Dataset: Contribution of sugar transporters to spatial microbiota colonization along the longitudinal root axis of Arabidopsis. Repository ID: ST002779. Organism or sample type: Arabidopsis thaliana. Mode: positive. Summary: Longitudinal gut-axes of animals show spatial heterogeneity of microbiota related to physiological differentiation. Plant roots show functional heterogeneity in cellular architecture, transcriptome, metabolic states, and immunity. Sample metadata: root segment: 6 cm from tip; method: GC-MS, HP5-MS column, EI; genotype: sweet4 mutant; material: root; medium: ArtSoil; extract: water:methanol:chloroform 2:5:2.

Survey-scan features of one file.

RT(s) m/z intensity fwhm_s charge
1399 130.1 5.8e3 3 -
1399 91.0 5.6e3 3 -
1399 143.1 5.6e3 2 -
1399 213.1 4.8e3 2 -
1399 160.1 4.7e3 2 -
1399 123.1 4.1e3 3 -
1399 173.1 3.7e3 3 -
1399 146.1 3.0e3 2 -
1399 157.0 3.0e3 3 -
1399 151.1 2.7e3 3 -
1399 137.0 2.7e3 3 -
1399 158.0 2.2e3 3 -
1399 247.1 2.1e3 2 -
1399 199.1 2.0e3 2 -
1400 367.3 1.1e4 2 1
1400 472.4 1.0e4 2 1
1400 145.1 9.0e3 2 -
1400 107.1 7.6e3 2 -
1400 342.3 7.0e3 2 -
1400 161.1 6.1e3 2 -
1400 163.1 5.5e3 3 -
1400 93.1 4.8e3 2 -
1400 120.1 4.6e3 2 -
1400 111.1 4.2e3 4 -
1400 203.1 4.0e3 3 -
1400 175.1 3.6e3 3 -
1400 189.1 3.5e3 3 -
1400 457.4 3.4e3 2 1
1400 215.1 3.2e3 2 -
1400 259.1 3.1e3 2 -
1400 315.1 2.8e3 3 -
1400 201.1 2.6e3 2 -
1400 289.2 2.0e3 2 -
1400 255.1 8.0e3 3 1
1400 261.2 5.6e3 2 1
1400 233.1 2.6e3 3 -
1400 144.0 2.4e3 2 -
1400 162.1 2.0e3 2 -
1400 273.1 1.9e3 3 -
1400 227.1 1.9e3 2 -
1400 108.1 2.4e3 3 -
1400 136.0 2.0e3 4 -
1400 257.1 4.6e3 3 -
1400 361.1 2.2e3 3 -
1401 258.1 2.8e3 3 -
1405 239.1 3.3e3 4 -
1411 82.1 3.4e3 2 -
1411 216.1 2.2e3 3 -
1411 181.0 1.9e3 3 -
1411 196.0 1.9e3 3 -
1411 116.0 1.8e3 6 -
1411 81.1 1.8e4 2 -
1411 109.1 8.6e3 2 -
1411 215.1 7.3e3 2 -
1411 123.1 6.1e3 2 -
1411 158.1 4.7e3 2 -
1411 185.1 4.6e3 2 -
1411 189.1 4.5e3 3 -
1411 241.1 4.1e3 2 -
1411 201.1 4.0e3 2 -
1411 229.2 3.3e3 2 -
1411 106.0 3.1e3 3 -
1411 240.1 2.7e3 2 -
1411 94.0 2.5e3 2 -
1411 118.0 2.4e3 2 -
1411 309.2 2.3e3 2 -
1411 225.1 2.1e3 2 -
1411 92.1 1.9e3 3 -
1411 198.0 1.8e3 3 -
1411 159.1 1.7e4 2 -
1411 131.0 1.4e4 3 -
1411 119.1 1.3e4 2 -
1411 97.1 1.3e4 2 -
1411 95.1 1.3e4 2 -
1411 105.0 1.2e4 2 -
1411 107.1 1.1e4 2 -
1411 351.3 1.1e4 2 -
1411 213.1 1.0e4 2 -
1411 379.3 1.0e4 2 1
1411 139.1 9.5e3 2 1
1411 161.1 9.3e3 2 1
1411 91.0 9.0e3 3 -
1411 121.1 8.8e3 2 -
1411 143.1 8.1e3 2 -
1411 173.1 7.3e3 2 -
1411 354.3 7.3e3 2 -
1411 71.1 7.2e3 3 -
1411 157.1 6.8e3 2 -
1411 343.2 6.3e3 3 -
1411 254.1 6.0e3 3 -
1411 199.1 5.3e3 2 -
1411 171.1 4.5e3 2 -
1411 160.1 4.4e3 2 -
1411 228.1 4.2e3 2 -
1411 469.4 4.1e3 2 1
1411 197.1 4.1e3 3 -
1411 243.2 4.0e3 2 -
1411 169.0 3.9e3 3 -
1411 239.1 3.9e3 3 -
1411 137.1 3.8e3 3 -
1411 144.1 3.5e3 2 -
1411 132.1 3.3e3 3 -
1411 273.2 3.2e3 2 1
1411 203.0 2.9e3 6 -
1411 110.0 2.7e3 3 -
1411 108.1 2.7e3 2 -
1411 183.1 2.4e3 3 -
1411 212.1 2.2e3 2 -
1411 345.2 2.1e3 3 -
1411 172.0 2.1e3 2 -
1411 296.2 1.9e3 2 -
1411 284.1 1.9e3 3 -
1411 178.0 1.9e3 3 -
1411 186.1 1.8e3 2 -
1411 145.1 1.5e4 2 -
1411 355.3 1.3e4 2 1
1411 93.1 1.0e4 2 -
1411 130.1 7.0e3 3 -
1411 67.0 7.0e3 3 -
1411 271.2 6.2e3 2 1
1411 120.1 5.6e3 2 -
1411 211.1 5.2e3 2 -
1411 372.3 5.1e3 2 1
1411 134.0 4.9e3 3 -
1411 155.0 4.7e3 3 -
1411 146.1 4.6e3 2 -
1411 187.1 4.4e3 2 -
1411 352.3 4.4e3 2 -
1411 227.1 4.4e3 2 -
1411 175.1 3.7e3 3 -
1411 353.3 3.0e3 2 -
1411 295.2 2.8e3 2 -
1411 231.1 2.5e3 3 -
1411 122.0 2.2e3 2 -
1411 98.0 2.1e3 4 -
1411 80.1 2.1e3 3 -
1411 200.1 1.9e3 2 -
1411 330.1 1.9e3 2 -
1411 128.0 1.8e3 3 -
1412 163.0 4.5e3 4 -
1412 344.2 4.4e3 2 -
1412 214.1 2.9e3 2 -
1412 174.1 2.2e3 2 -
1420 346.1 2.9e3 5 -
1420 155.0 2.8e3 3 -
1420 170.0 2.4e3 2 -
1420 204.1 7.5e3 4 -
1420 189.0 4.2e3 3 -
1420 245.1 4.0e3 2 -
1420 307.1 2.5e3 2 -
1420 260.0 2.3e3 2 -
1420 72.0 1.9e3 2 -
1421 218.1 1.7e4 3 -
1421 129.0 1.5e4 2 -
1421 103.0 1.2e4 3 -
1421 243.1 1.1e4 2 1
1421 271.1 1.0e4 2 1
1421 331.1 6.6e3 4 -
1421 262.1 5.3e3 2 -
1421 231.1 4.3e3 2 -
1421 229.1 3.6e3 2 -
1421 216.1 2.5e3 3 -
1421 333.1 2.2e3 3 -
1421 158.0 2.0e3 4 -
1421 232.1 1.7e4 2 -
1421 169.0 1.2e4 2 -
1421 219.1 8.4e3 2 1
1421 320.1 6.6e3 2 -
1421 305.1 6.6e3 2 -
1421 306.1 5.5e3 2 -
1421 233.1 5.1e3 2 -
1421 157.0 3.7e3 2 -
1421 304.1 3.1e3 2 -
1421 332.1 3.0e3 3 -
1421 334.1 3.0e3 2 -
1421 143.0 3.0e3 3 -
1421 230.1 2.6e3 3 -
1421 234.0 2.5e3 2 -
1421 318.1 2.1e3 3 -
1421 171.0 1.9e3 2 -
1421 246.0 1.9e3 2 -
1421 117.0 7.1e3 3 -
1421 205.1 6.5e3 3 -
1421 319.1 5.0e3 2 -
1421 257.1 3.4e3 3 -
1421 203.0 3.1e3 3 -
1421 261.0 2.3e3 2 -
1421 460.2 2.2e3 2 -
1421 508.2 2.0e3 2 1
1421 104.0 2.0e3 4 -
1422 206.1 2.6e3 5 -
1422 145.0 2.4e3 5 -
1422 282.0 1.1e4 4 -
1422 267.9 2.2e3 4 -
1422 295.1 1.2e4 3 1
1422 267.0 6.5e3 4 -
1422 369.1 5.9e3 3 -
1422 265.0 4.0e3 4 -
1422 415.0 4.0e3 3 1
1422 505.1 3.8e3 2 1
1422 370.1 3.0e3 2 -
1422 325.0 2.6e3 4 -
1422 279.0 2.2e3 3 -
1422 341.0 1.1e4 3 1
1422 503.1 8.4e3 3 1
1422 401.0 3.5e3 3 1
1423 339.0 2.1e3 2 -
1425 483.4 2.8e3 2 1
1435 194.0 2.7e3 3 -
1435 198.1 3.2e3 2 -
1435 122.1 1.3e4 2 -
1435 169.1 1.0e4 2 -
1435 136.1 8.5e3 2 -
1435 219.1 7.6e3 3 -
1435 182.1 5.6e3 2 -
1435 342.2 4.4e3 3 -
1435 211.1 3.7e3 3 -
1435 284.2 2.7e3 3 -
1435 344.1 2.0e3 3 -
1435 329.3 1.7e4 2 1
1435 303.3 1.7e4 2 1
1435 201.1 1.6e4 2 -
1435 137.1 1.6e4 2 -
1435 199.1 1.6e4 2 -
1435 134.1 1.5e4 2 -
1435 185.1 1.4e4 2 -
1435 132.1 1.4e4 2 -
1435 158.1 1.4e4 2 -
1435 261.2 1.4e4 2 1
1435 108.1 1.3e4 2 -
1435 187.1 1.2e4 2 -
1435 354.3 1.2e4 2 -
1435 174.1 1.2e4 2 -
1435 214.1 1.2e4 2 -
1435 229.2 1.2e4 2 1
1435 151.1 1.1e4 2 1
1435 228.2 1.0e4 2 -
1435 274.2 1.0e4 2 -
1435 227.2 9.8e3 2 -
1435 287.2 9.2e3 2 -
1435 115.0 9.1e3 3 -
1435 94.1 9.1e3 2 -
1435 368.3 8.8e3 2 1
1435 302.3 8.8e3 2 -
1435 288.3 8.6e3 2 -
1435 179.1 8.0e3 2 -
1435 118.1 7.9e3 2 -
1435 233.2 7.8e3 2 -
1435 205.1 7.7e3 3 -
1435 193.1 7.5e3 4 -
1435 156.1 6.9e3 2 -
1435 196.1 6.9e3 2 -
1435 204.1 6.8e3 3 -
1435 367.3 6.6e3 2 -
1435 139.1 6.6e3 2 -
1435 216.2 6.5e3 2 -
1435 92.1 6.5e3 2 -
1435 195.1 6.3e3 3 -
1435 141.1 6.3e3 2 -
1435 128.1 5.9e3 2 -
1435 101.0 5.7e3 3 -
1435 186.1 5.4e3 2 -
1435 178.1 5.1e3 3 -
1435 484.4 4.5e3 3 -
1435 188.1 4.4e3 2 -
1435 345.2 4.2e3 2 -
1435 84.1 4.2e3 2 -
1435 153.1 4.0e3 3 -
1435 243.1 4.0e3 3 -
1435 343.1 3.9e3 4 -
1435 269.1 3.8e3 5 -
1435 104.1 3.8e3 2 -
1435 89.0 3.7e3 3 -
1435 249.1 3.7e3 3 -
1435 250.1 3.4e3 2 -
1435 328.2 3.4e3 3 -
1435 315.2 3.1e3 3 -
1435 61.0 3.1e3 2 -
1435 291.2 2.7e3 2 1
1435 222.1 2.6e3 2 -
1435 325.1 2.6e3 3 -
1435 166.0 2.5e3 2 -
1435 220.1 2.3e3 3 -
1435 154.0 2.2e3 3 -
1435 212.1 2.2e3 2 -
1435 313.1 2.2e3 3 -
1435 314.2 1.9e3 3 -
1436 355.3 1.6e4 3 -
1436 259.2 1.4e4 2 1
1436 171.1 1.4e4 2 -
1436 247.2 1.3e4 2 -
1436 162.1 1.3e4 2 -
1436 106.1 1.3e4 2 -
1436 144.1 1.2e4 2 -
1436 245.2 1.2e4 2 1
1436 125.1 1.2e4 2 -
1436 99.1 1.2e4 2 1
1436 273.2 1.0e4 2 -
1436 197.1 9.9e3 2 -
1436 221.2 9.2e3 3 -
1436 241.2 8.3e3 2 -
1436 283.1 8.1e3 3 -
1436 235.2 8.0e3 2 1
1436 231.2 7.9e3 2 -
1436 110.1 7.9e3 2 -
1436 172.1 7.4e3 3 -
1436 234.2 7.3e3 2 -
1436 200.1 7.2e3 2 -
1436 181.1 6.9e3 2 -
1436 116.0 5.9e3 2 -
1436 183.1 5.6e3 2 -
1436 142.1 5.6e3 2 -
1436 301.2 5.1e3 2 -
1436 353.3 4.9e3 2 -
1436 248.2 4.5e3 2 -
1436 202.1 4.2e3 2 -
1436 239.1 4.1e3 2 -
1436 167.1 3.4e3 2 -
1436 138.1 3.2e3 2 -
1436 170.1 3.1e3 2 -
1436 68.1 3.0e3 3 -
1436 297.1 2.7e3 2 -
1436 251.0 2.5e3 4 -
1436 444.4 2.3e3 2 1
1436 223.1 2.1e3 2 -
1436 316.2 2.0e3 2 -
1436 290.2 1.9e3 3 -
1436 395.4 7.8e3 3 -
1436 289.2 5.0e3 2 -
1436 80.1 4.0e3 3 -
1436 339.3 3.8e3 2 -
1436 485.4 3.6e3 2 -
1436 168.1 3.5e3 2 -
1436 242.2 3.2e3 2 -
1436 180.1 2.5e3 3 -
1436 285.2 2.5e3 2 -
1436 210.0 2.4e3 5 -
1436 184.1 2.3e3 2 -
1436 271.1 2.2e3 3 -
1436 458.4 2.1e3 2 -
1436 225.1 1.9e3 3 -
1441 215.1 3.5e3 3 -
1441 216.1 2.0e3 3 -
1462 295.0 2.2e3 7 1
1462 221.1 5.8e3 19 -
1465 484.4 2.2e3 3 -
1467 165.0 2.2e3 30 -
1474 575.2 1.8e3 6 -
1480 223.0 3.6e3 3 1
1480 503.2 4.9e3 3 -
1480 369.1 4.3e3 3 -
1480 400.9 2.3e3 4 -
1481 429.1 1.3e4 3 1
1481 295.1 7.5e3 3 1
1481 222.1 6.2e3 3 -
1481 169.0 2.5e3 4 -
1481 297.0 2.4e3 3 -
1481 505.1 2.1e3 3 1
1481 431.1 4.3e3 3 1
1481 205.0 3.6e3 4 -
1481 361.2 1.4e4 3 1
1481 204.1 7.6e3 4 -
1481 504.1 3.1e3 3 -
1481 271.0 2.3e3 4 -
1481 243.0 1.9e3 4 -
1481 437.2 2.8e3 3 -
1481 415.0 2.4e3 4 -
1482 451.2 2.2e3 3 1
1497 85.1 4.3e3 4 -
1497 221.0 4.1e3 4 -
1497 219.1 7.3e3 3 1
1497 236.1 6.6e3 3 -
1497 192.0 4.7e3 3 -
1497 238.1 3.6e3 3 -
1497 237.0 2.4e3 3 -
1497 99.0 2.0e3 5 -
1497 203.0 1.9e3 4 -
1497 179.0 5.8e3 3 -
1497 488.4 4.1e3 3 1
1499 156.0 1.8e3 22 -
1509 165.0 2.0e3 33 -
1528 129.0 6.0e3 10 -
1537 156.0 2.0e3 4 -
1550 295.1 5.5e3 4 -
1550 357.0 3.6e3 4 1
1550 97.0 2.3e3 37 -
1551 221.1 1.7e4 4 1
1551 296.0 2.1e3 3 -
1551 429.1 1.0e4 4 1
1551 415.0 2.0e3 4 1
1551 355.1 1.5e4 4 1
1551 503.1 3.3e3 4 -
1551 369.1 3.1e3 3 -
1551 223.0 2.9e3 4 -
1556 316.2 7.0e3 3 -
1556 175.1 3.7e3 5 -
1591 97.0 2.4e3 21 -
1593 219.0 3.1e3 5 -
1594 576.4 2.1e3 3 1
1601 183.1 2.0e3 4 -
